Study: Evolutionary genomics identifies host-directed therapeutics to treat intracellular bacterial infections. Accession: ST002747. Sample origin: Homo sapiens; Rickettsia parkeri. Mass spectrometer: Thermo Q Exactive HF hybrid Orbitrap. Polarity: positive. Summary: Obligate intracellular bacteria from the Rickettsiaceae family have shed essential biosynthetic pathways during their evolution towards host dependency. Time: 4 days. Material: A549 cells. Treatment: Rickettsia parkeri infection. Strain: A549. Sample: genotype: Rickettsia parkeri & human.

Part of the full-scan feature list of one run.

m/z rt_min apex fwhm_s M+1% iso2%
137.053 6.17 4.0e5 4 - -
147.077 6.17 2.4e5 5 - -
137.042 6.18 1.9e6 2 - -
514.287 6.18 1.2e6 3 24 -
214.102 6.18 6.5e5 7 - -
77.039 6.18 3.5e5 4 - -
138.079 6.18 2.3e5 4 - -
443.250 6.18 5.8e5 3 - -
214.100 6.19 7.1e5 11 - -
318.181 6.19 6.3e5 3 22 -
92.050 6.19 3.6e5 6 - -
106.029 6.19 3.1e5 5 - -
279.170 6.20 2.5e6 4 20 -
124.059 6.20 2.5e5 31 - -
100.076 6.20 2.2e6 7 7 -
94.065 6.20 2.1e6 5 11 -
93.058 6.20 1.0e6 5 - -
317.182 6.20 4.0e5 3 - -
133.076 6.20 3.6e5 2 - -
251.185 6.20 2.5e5 65 - -
318.886 6.20 2.3e5 22 - -
441.332 6.21 1.6e6 2 - -
119.068 6.21 4.8e5 50 - -
122.047 6.21 2.3e5 5 - -
485.358 6.22 5.0e5 2 - -
136.621 6.22 4.0e5 6 38 -
137.523 6.22 4.5e5 3 - -
400.010 6.22 2.7e5 14 - -
116.082 6.23 5.8e5 2 - -
141.087 6.23 4.0e5 7 - -
123.055 6.24 2.6e6 111 - -
179.118 6.24 4.9e5 4 - -
397.306 6.24 3.7e5 3 - -
174.124 6.24 3.2e5 4 - -
120.102 6.24 4.5e5 6 - -
369.013 6.24 3.1e5 13 - -
77.039 6.25 3.6e5 4 - -
61.053 6.26 6.7e5 4 - -
214.101 6.26 4.7e5 12 - -
214.105 6.27 2.5e5 9 - -
214.077 6.28 5.3e5 35 - -
100.076 6.29 2.0e6 9 - -
110.071 6.29 4.1e5 7 - -
350.207 6.29 3.5e5 3 - -
345.213 6.29 2.4e5 3 - -
412.209 6.30 8.9e5 6 20 -
177.087 6.30 4.2e5 8 - -
263.142 6.31 7.5e5 3 11 -
270.155 6.31 6.4e5 5 14 -
537.169 6.32 1.0e6 8 28 -
112.112 6.32 1.0e6 17 - -
559.151 6.32 5.5e5 7 - -
85.028 6.32 4.2e5 4 - -
232.129 6.32 4.1e5 4 - -
219.136 6.32 3.6e5 5 - -
253.128 6.32 2.7e5 5 - -
196.180 6.32 2.4e5 16 - -
283.176 6.33 7.7e5 6 13 -
138.043 6.33 4.1e5 7 - -
196.159 6.33 2.6e5 12 - -
300.130 6.34 2.6e5 5 - -
307.044 6.35 1.6e6 13 13 -
313.125 6.35 1.3e6 8 - -
314.146 6.35 1.2e6 8 13 -
327.141 6.35 3.4e5 8 - -
77.039 6.35 3.0e5 4 - -
90.055 6.36 6.3e5 4 - -
328.223 6.37 2.6e5 15 - -
176.147 6.37 2.5e5 4 - -
106.086 6.39 1.2e6 2 - -
118.086 6.39 1.2e6 22 - -
304.165 6.39 4.4e5 3 - -
225.084 6.39 2.2e6 5 9 -
90.055 6.39 1.0e6 4 - -
248.160 6.39 7.0e5 5 14 -
215.048 6.39 6.1e5 8 11 -
187.053 6.39 5.6e5 10 - -
297.127 6.39 5.3e5 4 15 -
114.055 6.39 5.1e5 8 - -
546.281 6.39 5.1e5 4 27 -
241.058 6.39 5.0e5 5 - -
247.140 6.39 3.2e5 4 - -
592.295 6.39 2.8e5 2 30 -
95.049 6.40 3.9e5 79 - -
214.102 6.41 4.9e5 9 - -
77.039 6.41 3.5e5 4 - -
214.074 6.41 2.5e5 14 - -
106.086 6.41 1.3e6 3 - -
261.144 6.42 2.0e6 3 10 -
316.223 6.42 8.2e5 3 21 -
221.113 6.42 2.5e5 11 - -
522.283 6.43 4.2e5 5 25 -
100.076 6.44 2.1e6 3 - -
291.101 6.44 1.2e6 8 13 6
420.137 6.44 3.7e5 6 - -
471.354 6.44 2.8e5 3 38 -
304.187 6.44 2.7e5 3 - -
196.159 6.44 2.3e5 15 - -
640.346 6.44 2.3e6 4 33 13
623.319 6.44 1.7e6 4 29 13
